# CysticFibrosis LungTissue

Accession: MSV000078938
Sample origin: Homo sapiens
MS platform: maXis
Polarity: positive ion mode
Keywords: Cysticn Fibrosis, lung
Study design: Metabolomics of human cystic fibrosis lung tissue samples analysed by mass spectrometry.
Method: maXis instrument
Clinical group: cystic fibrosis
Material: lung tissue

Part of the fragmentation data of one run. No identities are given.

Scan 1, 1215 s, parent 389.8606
m/z | int
----- | -----
139.031 | 367
189.039 | 510
212.862 | 439
246.128 | 453
270.922 | 359
282.880 | 826
290.899 | 740
297.903 | 532
299.900 | 704
300.882 | 568
304.886 | 402
310.877 | 783
315.158 | 446
318.888 | 719
319.855 | 410
320.875 | 388
323.848 | 359
328.893 | 992
330.385 | 395
330.886 | 999
332.869 | 877
336.877 | 597
349.391 | 525
350.866 | 719
351.867 | 834
353.887 | 352
354.896 | 496
357.858 | 481
361.842 | 431
361.866 | 410
364.919 | 496
364.968 | 453
369.379 | 467
369.878 | 374
385.179 | 446
388.183 | 625

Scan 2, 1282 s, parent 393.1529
m/z | int
----- | -----
110.975 | 219
115.041 | 60
147.047 | 64
155.003 | 72
159.054 | 68
175.033 | 69
177.084 | 62
177.999 | 64
179.095 | 57
181.013 | 101
194.128 | 60
199.021 | 919
200.025 | 78
201.028 | 87
215.069 | 64
221.931 | 62
223.073 | 90
233.868 | 60
274.066 | 61
275.065 | 140
284.083 | 161
303.879 | 64
310.149 | 66
313.107 | 68
314.847 | 75
331.009 | 65
333.854 | 72
340.850 | 66
342.890 | 63
343.888 | 63
346.337 | 61
347.127 | 62
350.887 | 61
359.892 | 81
377.894 | 89
393.150 | 999

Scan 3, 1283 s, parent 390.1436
m/z | int
----- | -----
107.048 | 82
111.045 | 100
112.992 | 82
126.972 | 76
152.988 | 95
153.093 | 70
170.995 | 68
193.126 | 86
194.131 | 137
195.136 | 137
196.011 | 98
196.975 | 83
199.020 | 403
205.067 | 165
214.071 | 142
223.076 | 121
231.076 | 72
254.046 | 73
256.990 | 83
269.111 | 74
272.061 | 71
275.068 | 452
276.069 | 92
284.071 | 999
285.070 | 133
286.075 | 106
293.079 | 628
294.082 | 89
295.080 | 86
303.092 | 76
321.096 | 92
323.119 | 76
350.020 | 76
359.870 | 82
368.889 | 69
390.144 | 78

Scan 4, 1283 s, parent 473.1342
m/z | int
----- | -----
149.125 | 286
157.009 | 333
179.110 | 310
183.053 | 374
185.904 | 532
214.956 | 374
227.032 | 298
245.203 | 333
269.916 | 292
293.069 | 310
294.892 | 350
319.905 | 362
350.005 | 368
351.741 | 356
358.228 | 409
361.749 | 298
380.003 | 356
389.856 | 333
393.827 | 374
396.878 | 333
406.962 | 339
410.118 | 345
415.109 | 374
418.101 | 368
418.655 | 345
418.999 | 584
419.468 | 380
420.450 | 345
427.981 | 421
428.479 | 321
434.291 | 999
435.294 | 298
439.961 | 327
444.501 | 456
455.116 | 596
456.136 | 502

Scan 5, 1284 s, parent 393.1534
m/z | int
----- | -----
98.974 | 57
98.991 | 45
126.974 | 51
137.018 | 50
149.061 | 51
153.092 | 56
166.934 | 41
171.999 | 43
175.014 | 69
179.111 | 52
181.012 | 135
182.016 | 67
196.999 | 47
199.023 | 999
200.021 | 92
202.043 | 41
205.023 | 50
205.063 | 88
214.067 | 41
217.024 | 61
217.122 | 95
240.996 | 46
247.043 | 45
275.071 | 62
276.065 | 64
284.073 | 62
285.077 | 75
288.110 | 42
293.067 | 53
329.852 | 48
337.879 | 45
340.013 | 68
350.879 | 41
354.322 | 42
381.975 | 44
393.153 | 600

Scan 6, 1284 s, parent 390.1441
m/z | int
----- | -----
97.026 | 164
111.048 | 133
115.040 | 126
123.046 | 169
136.990 | 133
140.984 | 130
141.019 | 212
151.077 | 409
153.046 | 133
153.091 | 306
166.001 | 158
171.002 | 261
177.999 | 230
179.107 | 112
181.006 | 122
193.123 | 169
196.011 | 242
196.977 | 134
199.019 | 693
205.019 | 147
214.066 | 214
214.983 | 230
231.022 | 134
253.073 | 225
271.085 | 133
272.060 | 144
275.068 | 999
282.886 | 120
284.074 | 895
293.077 | 721
303.096 | 164
321.105 | 144
336.922 | 114
342.014 | 112
346.897 | 130
388.124 | 126

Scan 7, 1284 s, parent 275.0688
m/z | int
----- | -----
93.936 | 100
110.980 | 75
126.969 | 76
144.980 | 132
151.067 | 125
158.928 | 85
170.990 | 80
180.947 | 114
193.120 | 127
194.124 | 97
198.930 | 999
199.927 | 100
202.046 | 82
205.065 | 90
206.955 | 83
214.064 | 216
216.940 | 799
217.065 | 104
217.939 | 127
218.946 | 100
220.928 | 93
220.999 | 82
221.916 | 82
223.073 | 221
232.035 | 90
234.951 | 603
235.907 | 80
235.954 | 220
236.948 | 85
252.904 | 103
252.957 | 154
253.070 | 114
257.031 | 80
257.965 | 347
262.070 | 83
263.055 | 94

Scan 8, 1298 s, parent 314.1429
m/z | int
----- | -----
105.012 | 84
120.013 | 55
141.002 | 249
143.000 | 62
149.058 | 72
150.064 | 129
155.018 | 58
165.032 | 56
179.110 | 70
181.034 | 101
183.046 | 999
184.048 | 59
185.049 | 122
193.125 | 183
194.125 | 56
224.903 | 79
225.096 | 511
226.123 | 104
227.080 | 108
233.896 | 82
236.873 | 89
251.919 | 84
252.927 | 80
254.884 | 56
258.894 | 96
272.901 | 106
276.914 | 162
278.907 | 122
281.896 | 72
286.902 | 104
290.897 | 83
291.912 | 82
294.905 | 205
299.904 | 86
301.911 | 80
314.146 | 366

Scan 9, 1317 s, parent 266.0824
m/z | int
----- | -----
105.132 | 96
124.005 | 127
129.984 | 73
130.066 | 999
131.073 | 192
142.021 | 99
146.057 | 172
159.090 | 208
161.010 | 72
170.058 | 201
188.071 | 294
198.939 | 71
202.051 | 78
205.096 | 77
212.035 | 210
213.039 | 95
215.913 | 71
221.929 | 77
222.951 | 79
224.950 | 81
226.927 | 103
227.079 | 93
229.105 | 88
230.052 | 138
231.936 | 78
233.923 | 73
238.015 | 118
241.066 | 475
242.070 | 112
243.054 | 72
245.028 | 72
245.065 | 172
247.106 | 105
248.974 | 76
257.991 | 126
259.072 | 161

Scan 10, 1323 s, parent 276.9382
m/z | int
----- | -----
116.947 | 69
134.941 | 152
136.942 | 49
162.933 | 102
170.965 | 49
180.948 | 135
198.931 | 999
199.927 | 129
200.921 | 99
202.923 | 47
207.027 | 61
208.919 | 61
210.933 | 54
212.924 | 69
216.940 | 801
217.945 | 162
218.905 | 76
218.942 | 125
219.930 | 71
230.937 | 67
233.895 | 56
233.938 | 69
234.950 | 770
235.949 | 44
236.952 | 118
239.954 | 64
241.944 | 90
245.912 | 75
252.960 | 96
253.106 | 71
254.240 | 68
257.966 | 231
258.968 | 100
259.958 | 98
260.910 | 53
265.926 | 70

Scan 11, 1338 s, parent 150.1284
m/z | int
----- | -----
88.951 | 76
107.038 | 71
110.006 | 116
116.931 | 114
120.080 | 69
124.979 | 51
130.010 | 57
134.097 | 244
134.944 | 94
135.103 | 999
136.100 | 89
138.952 | 50
150.126 | 638

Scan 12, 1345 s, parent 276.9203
m/z | int
----- | -----
105.918 | 75
134.943 | 102
162.939 | 53
180.945 | 220
183.928 | 78
198.929 | 693
199.044 | 56
199.923 | 93
200.931 | 66
205.116 | 71
216.941 | 999
217.940 | 103
218.935 | 129
221.910 | 72
223.901 | 72
223.964 | 82
230.922 | 60
234.950 | 466
235.945 | 101
236.939 | 56
239.908 | 81
239.956 | 52
242.901 | 108
242.921 | 107
248.883 | 81
252.959 | 128
257.966 | 142
259.888 | 72

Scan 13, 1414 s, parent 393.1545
m/z | int
----- | -----
111.983 | 52
115.129 | 52
117.981 | 59
158.007 | 54
171.002 | 85
180.918 | 69
181.010 | 98
189.948 | 52
192.902 | 55
194.129 | 58
196.014 | 57
199.022 | 549
200.022 | 90
201.932 | 73
217.127 | 168
218.129 | 70
225.001 | 55
232.987 | 67
274.158 | 52
274.952 | 54
275.056 | 55
284.076 | 59
303.100 | 74
305.837 | 59
311.916 | 52
312.837 | 59
314.843 | 101
330.900 | 55
332.846 | 58
334.856 | 53
336.884 | 92
350.868 | 70
352.199 | 52
354.881 | 69
359.893 | 94
393.150 | 999

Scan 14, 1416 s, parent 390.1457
m/z | int
----- | -----
98.975 | 147
107.053 | 110
134.978 | 195
153.021 | 110
153.090 | 127
165.061 | 127
179.110 | 173
194.134 | 240
196.018 | 471
196.060 | 170
199.019 | 999
205.059 | 180
208.815 | 120
214.064 | 242
214.108 | 283
214.986 | 118
215.121 | 122
217.115 | 446
233.083 | 154
254.900 | 113
270.946 | 212
275.072 | 603
284.073 | 747
293.079 | 574
297.076 | 110
300.900 | 199
302.129 | 206
305.039 | 110
324.888 | 115
341.135 | 110
341.874 | 110
346.898 | 190
359.017 | 118
360.865 | 173
364.909 | 158
365.144 | 125

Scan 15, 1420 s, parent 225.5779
m/z | int
----- | -----
110.972 | 245
113.030 | 145
122.978 | 94
126.975 | 97
138.968 | 187
145.949 | 87
147.084 | 105
149.096 | 221
153.061 | 86
159.003 | 88
161.054 | 158
166.957 | 303
167.103 | 84
170.045 | 93
173.023 | 199
173.933 | 84
174.059 | 124
174.982 | 106
175.031 | 112
177.127 | 127
184.974 | 257
185.968 | 105
187.039 | 119
191.045 | 88
191.943 | 90
193.121 | 152
196.052 | 127
200.067 | 84
202.039 | 88
205.061 | 452
206.066 | 93
207.065 | 87
214.067 | 999
215.072 | 231
217.060 | 126
223.075 | 500

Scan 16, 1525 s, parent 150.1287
m/z | int
----- | -----
103.055 | 68
106.964 | 73
110.972 | 57
115.973 | 70
116.931 | 124
118.065 | 49
120.074 | 48
121.090 | 58
124.967 | 69
130.003 | 48
133.985 | 76
134.095 | 289
134.945 | 126
135.105 | 999
136.104 | 86
137.111 | 63
150.127 | 859

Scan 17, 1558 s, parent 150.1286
m/z | int
----- | -----
91.049 | 49
106.960 | 69
110.010 | 62
116.933 | 332
120.078 | 105
121.088 | 48
134.096 | 263
134.942 | 93
135.104 | 777
136.111 | 132
137.102 | 91
150.129 | 999

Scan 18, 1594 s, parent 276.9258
m/z | int
----- | -----
152.947 | 81
158.932 | 112
162.934 | 103
174.891 | 81
180.922 | 60
180.960 | 149
182.944 | 65
193.936 | 80
194.909 | 89
198.930 | 599
199.923 | 199
200.931 | 192
201.918 | 66
202.945 | 77
207.914 | 81
211.880 | 81
212.917 | 102
216.942 | 999
217.943 | 172
221.936 | 137
224.914 | 106
233.894 | 65
234.093 | 83
234.915 | 89
234.951 | 898
235.951 | 146
236.952 | 182
239.960 | 186
251.909 | 84
252.914 | 133
252.969 | 83
253.923 | 85
257.971 | 163
258.970 | 104
260.934 | 77
261.929 | 72

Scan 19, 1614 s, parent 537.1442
m/z | int
----- | -----
114.040 | 125
143.085 | 62
146.885 | 78
160.039 | 67
162.047 | 66
165.062 | 283
180.045 | 83
182.027 | 380
239.044 | 142
240.051 | 67
270.075 | 125
271.085 | 87
277.104 | 75
296.077 | 87
324.071 | 79
325.953 | 74
326.093 | 74
341.134 | 59
392.832 | 84
398.076 | 999
399.074 | 165
424.995 | 76
426.829 | 61
428.169 | 78
440.885 | 78
450.742 | 85
454.967 | 79
461.240 | 92
462.787 | 85
464.461 | 83
466.105 | 106
495.201 | 81
498.484 | 78
502.984 | 76
512.893 | 75
520.026 | 76

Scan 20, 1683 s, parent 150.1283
m/z | int
----- | -----
107.071 | 61
110.975 | 71
115.971 | 142
116.931 | 54
120.077 | 155
121.092 | 141
124.972 | 72
134.097 | 264
134.941 | 234
135.104 | 513
136.105 | 116
150.127 | 999

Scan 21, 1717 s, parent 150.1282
m/z | int
----- | -----
110.009 | 100
116.928 | 170
120.079 | 122
121.095 | 53
131.989 | 65
134.098 | 101
134.939 | 137
135.105 | 999
136.107 | 99
150.127 | 908

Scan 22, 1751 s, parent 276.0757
m/z | int
----- | -----
130.976 | 78
134.944 | 59
158.943 | 88
162.936 | 80
166.062 | 82
180.945 | 154
181.945 | 87
190.785 | 78
194.903 | 62
198.930 | 499
199.932 | 56
200.933 | 87
201.075 | 73
214.918 | 65
215.881 | 81
216.129 | 85
216.940 | 743
217.945 | 70
218.936 | 58
230.926 | 54
232.932 | 103
233.890 | 103
234.952 | 999
235.947 | 109
236.943 | 130
237.947 | 80
239.954 | 175
245.081 | 82
245.156 | 82
252.965 | 158
254.946 | 65
257.969 | 355
258.950 | 122
258.976 | 114
259.971 | 157
274.250 | 85

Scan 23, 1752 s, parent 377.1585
m/z | int
----- | -----
110.978 | 43
133.066 | 48
152.001 | 44
152.985 | 59
157.016 | 80
165.054 | 47
178.000 | 47
179.096 | 64
181.013 | 113
182.927 | 47
187.004 | 44
189.070 | 50
199.022 | 999
200.026 | 89
203.092 | 43
204.108 | 47
205.010 | 48
206.075 | 47
210.950 | 47
215.081 | 128
250.920 | 54
252.083 | 44
256.984 | 66
263.842 | 44
267.064 | 50
270.953 | 44
276.080 | 59
278.078 | 51
290.892 | 74
306.097 | 63
309.876 | 48
310.093 | 44
336.880 | 44
338.044 | 54
338.732 | 52
377.160 | 701

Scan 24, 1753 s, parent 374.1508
m/z | int
----- | -----
110.976 | 160
113.024 | 124
115.040 | 106
126.971 | 147
141.017 | 159
159.071 | 148
165.015 | 127
170.997 | 162
175.012 | 112
177.135 | 160
178.003 | 133
181.012 | 139
187.004 | 303
196.011 | 233
196.976 | 129
199.022 | 883
205.017 | 173
206.074 | 376
215.077 | 341
245.076 | 182
254.083 | 140
259.099 | 163
264.077 | 344
267.071 | 316
276.077 | 999
277.069 | 121
277.127 | 142
285.082 | 762
287.090 | 116
289.105 | 107
294.083 | 127
295.083 | 112
305.102 | 156
333.000 | 148
336.860 | 135
344.123 | 125

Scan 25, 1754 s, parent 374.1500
m/z | int
----- | -----
97.029 | 103
98.975 | 69
110.975 | 113
113.028 | 103
123.009 | 87
124.988 | 75
137.064 | 69
152.986 | 95
170.997 | 111
173.098 | 99
175.005 | 70
178.003 | 68
181.013 | 92
187.005 | 157
196.014 | 110
196.978 | 87
197.069 | 127
199.021 | 473
201.128 | 67
206.071 | 175
214.987 | 149
215.075 | 189
245.053 | 102
245.075 | 94
247.061 | 69
248.080 | 100
254.080 | 133
264.074 | 114
267.069 | 300
276.076 | 999
277.093 | 66
285.080 | 581
287.100 | 132
319.152 | 130
365.139 | 80
374.146 | 84

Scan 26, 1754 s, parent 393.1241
m/z | int
----- | -----
97.027 | 108
98.974 | 142
110.977 | 97
126.971 | 88
159.027 | 89
170.999 | 104
174.009 | 99
182.996 | 89
185.907 | 119
187.007 | 140
196.015 | 102
205.017 | 251
206.073 | 183
213.000 | 90
215.078 | 133
232.998 | 100
241.004 | 122
247.062 | 89
255.051 | 155
259.099 | 108
267.074 | 237
269.935 | 143
276.077 | 999
285.079 | 835
287.090 | 127
291.023 | 115
297.365 | 89
305.104 | 115
337.657 | 97
340.868 | 88
348.996 | 95
349.139 | 104
365.149 | 130
374.150 | 193
375.113 | 85
393.120 | 147

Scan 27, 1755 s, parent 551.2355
m/z | int
----- | -----
97.030 | 50
110.979 | 47
141.016 | 125
146.994 | 49
152.981 | 48
168.998 | 72
170.993 | 100
173.009 | 90
173.063 | 55
175.010 | 70
177.999 | 56
187.006 | 107
196.016 | 72
196.977 | 72
197.062 | 193
205.010 | 49
206.070 | 177
214.984 | 97
215.078 | 133
264.076 | 107
267.072 | 129
276.077 | 235
284.028 | 83
285.082 | 999
286.087 | 116
287.091 | 63
294.088 | 114
305.110 | 90
333.099 | 50
347.119 | 89
365.138 | 78
373.087 | 71
374.146 | 458
374.651 | 244
375.138 | 88
411.122 | 52

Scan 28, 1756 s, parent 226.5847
m/z | int
----- | -----
98.976 | 55
105.071 | 50
107.047 | 56
108.961 | 37
110.977 | 106
115.050 | 45
121.068 | 38
126.967 | 52
128.981 | 67
133.101 | 41
138.967 | 48
145.079 | 44
159.058 | 52
163.114 | 99
166.958 | 109
167.961 | 44
168.984 | 38
177.127 | 89
182.050 | 52
185.034 | 41
192.077 | 52
197.065 | 417
198.070 | 49
201.060 | 80
201.126 | 51
203.043 | 40
206.071 | 577
207.987 | 53
215.042 | 42
215.075 | 999
216.073 | 49
217.001 | 37
217.074 | 73
217.093 | 45
221.047 | 37
225.033 | 38

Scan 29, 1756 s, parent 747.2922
m/z | int
----- | -----
186.990 | 250
214.985 | 442
232.992 | 142
238.994 | 100
273.054 | 142
275.007 | 146
284.986 | 105
288.989 | 125
300.989 | 114
303.005 | 177
304.047 | 185
305.038 | 99
313.058 | 127
315.005 | 99
323.092 | 115
330.997 | 279
349.007 | 145
373.014 | 151
391.012 | 245
393.121 | 676
394.120 | 224
402.128 | 340
403.127 | 126
411.129 | 127
481.136 | 525
482.146 | 193
483.138 | 116
511.181 | 108
551.144 | 461
552.150 | 128
569.148 | 999
570.196 | 533
570.710 | 314
571.217 | 125
571.716 | 102
747.290 | 214

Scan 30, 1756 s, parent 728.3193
m/z | int
----- | -----
115.041 | 54
141.017 | 56
142.013 | 41
159.028 | 43
175.008 | 53
178.000 | 62
187.007 | 166
196.014 | 74
197.025 | 38
197.062 | 80
199.021 | 319
206.071 | 91
214.984 | 47
215.075 | 58
245.073 | 59
254.081 | 38
267.072 | 132
276.075 | 347
284.025 | 59
285.081 | 467
286.083 | 59
287.021 | 51
294.086 | 63
373.099 | 275
374.149 | 995
374.652 | 529
375.153 | 119
377.158 | 999
378.159 | 189
393.119 | 74
411.135 | 41
462.166 | 101
462.665 | 76
463.180 | 51
551.226 | 86
551.733 | 80

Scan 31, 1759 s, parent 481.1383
m/z | int
----- | -----
110.974 | 103
126.968 | 326
158.994 | 306
170.997 | 125
186.992 | 466
196.974 | 103
200.974 | 117
214.992 | 300
217.002 | 101
232.992 | 156
242.976 | 111
246.041 | 91
263.102 | 91
278.997 | 125
279.929 | 94
287.086 | 114
297.036 | 90
323.123 | 97
351.707 | 94
371.993 | 90
377.049 | 90
381.719 | 91
393.134 | 110
393.472 | 101
398.984 | 90
402.126 | 303
411.123 | 181
412.144 | 98
439.125 | 999
440.134 | 288
441.139 | 149
443.136 | 130
443.495 | 93
457.140 | 342
458.133 | 117
469.220 | 97

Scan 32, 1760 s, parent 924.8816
m/z | int
----- | -----
313.065 | 48
341.121 | 40
393.115 | 108
394.126 | 46
402.129 | 178
403.126 | 33
481.121 | 47
482.144 | 42
570.202 | 51
570.711 | 54
571.196 | 34
571.695 | 35
747.284 | 32
747.791 | 34
922.010 | 999
923.010 | 276

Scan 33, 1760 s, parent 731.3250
m/z | int
----- | -----
141.019 | 132
156.007 | 42
171.015 | 45
175.017 | 56
181.012 | 49
183.026 | 44
187.007 | 71
191.136 | 66
196.010 | 87
196.990 | 53
197.065 | 68
199.022 | 317
200.015 | 52
205.021 | 75
206.071 | 89
214.985 | 56
215.076 | 91
227.084 | 53
264.076 | 61
267.071 | 71
276.080 | 185
277.128 | 43
284.023 | 61
285.080 | 350
289.120 | 53
294.082 | 67
365.136 | 59
373.094 | 128
374.147 | 322
375.081 | 40
375.148 | 130
377.157 | 999
378.154 | 164
462.176 | 49
462.663 | 43
551.236 | 41

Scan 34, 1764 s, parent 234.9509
m/z | int
----- | -----
107.046 | 120
110.977 | 198
123.046 | 68
127.034 | 59
127.057 | 56
130.052 | 64
133.064 | 77
137.000 | 56
149.109 | 56
155.915 | 58
157.066 | 56
158.935 | 90
159.078 | 58
166.063 | 109
167.072 | 63
174.060 | 74
175.070 | 152
177.128 | 137
178.138 | 59
184.946 | 63
185.046 | 61
192.903 | 60
193.022 | 66
196.918 | 59
197.065 | 424
198.923 | 80
201.019 | 71
201.058 | 85
206.018 | 56
206.068 | 764
215.076 | 999
216.940 | 101
217.050 | 77
218.241 | 56
231.044 | 57
234.949 | 149

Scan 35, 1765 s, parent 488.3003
m/z | int
----- | -----
183.901 | 83
184.935 | 90
186.989 | 71
283.879 | 75
293.861 | 74
307.045 | 78
314.856 | 211
315.858 | 80
332.870 | 117
340.913 | 94
350.352 | 80
350.868 | 112
354.300 | 90
359.882 | 68
368.880 | 101
374.819 | 160
375.813 | 86
376.899 | 101
379.342 | 80
392.833 | 151
409.078 | 71
410.028 | 85
410.811 | 98
410.849 | 125
411.847 | 72
428.850 | 172
429.857 | 124
431.814 | 83
433.071 | 85
443.337 | 83
446.858 | 203
448.856 | 132
464.880 | 138
466.861 | 109
468.881 | 64
488.300 | 999

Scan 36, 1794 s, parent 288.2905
m/z | int
----- | -----
106.091 | 91
147.034 | 53
158.921 | 58
160.905 | 37
166.936 | 57
171.128 | 56
174.890 | 46
183.901 | 62
193.945 | 53
196.885 | 55
198.928 | 65
216.947 | 108
220.924 | 41
232.887 | 49
234.945 | 55
244.911 | 49
245.943 | 82
246.907 | 41
250.908 | 49
263.909 | 60
267.897 | 55
267.923 | 53
269.892 | 59
270.280 | 36
272.239 | 56
288.290 | 999

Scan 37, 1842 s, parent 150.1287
m/z | int
----- | -----
88.952 | 44
91.056 | 41
93.075 | 44
106.061 | 51
115.969 | 55
116.934 | 107
120.080 | 140
121.084 | 55
122.094 | 47
124.978 | 52
130.010 | 39
134.095 | 292
134.939 | 60
135.105 | 985
136.108 | 137
150.128 | 999

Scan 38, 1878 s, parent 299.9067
m/z | int
----- | -----
137.145 | 67
145.959 | 59
194.910 | 128
195.911 | 44
196.930 | 52
212.915 | 87
214.924 | 38
230.931 | 81
243.912 | 61
250.254 | 107
258.907 | 47
262.252 | 42
263.257 | 56
270.912 | 59
275.912 | 59
276.940 | 42
280.264 | 999
280.313 | 111
281.269 | 330
281.901 | 67
282.281 | 39
285.927 | 61
288.884 | 66
292.925 | 61
298.291 | 86
299.907 | 69

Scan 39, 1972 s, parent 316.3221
m/z | int
----- | -----
106.086 | 194
152.963 | 46
162.935 | 36
180.949 | 37
206.891 | 43
212.926 | 57
214.919 | 31
223.929 | 58
231.889 | 75
232.894 | 39
238.881 | 49
246.877 | 48
254.060 | 46
258.912 | 49
258.947 | 49
269.910 | 31
272.892 | 56
278.921 | 31
285.915 | 53
290.891 | 31
292.936 | 36
297.895 | 51
298.917 | 53
316.322 | 999

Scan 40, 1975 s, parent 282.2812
m/z | int
----- | -----
87.950 | 38
91.055 | 70
95.087 | 59
96.083 | 38
124.950 | 41
129.902 | 44
154.951 | 41
157.932 | 39
166.935 | 38
183.214 | 42
186.906 | 38
194.913 | 33
195.910 | 42
197.932 | 40
198.928 | 35
208.218 | 38
213.886 | 34
215.887 | 36
216.882 | 43
224.892 | 49
224.998 | 38
230.941 | 45
235.894 | 38
242.907 | 102
246.899 | 38
251.916 | 76
252.271 | 94
252.933 | 37
257.930 | 38
260.912 | 62
264.268 | 77
265.273 | 44
268.926 | 40
269.922 | 73
272.938 | 38
282.280 | 999
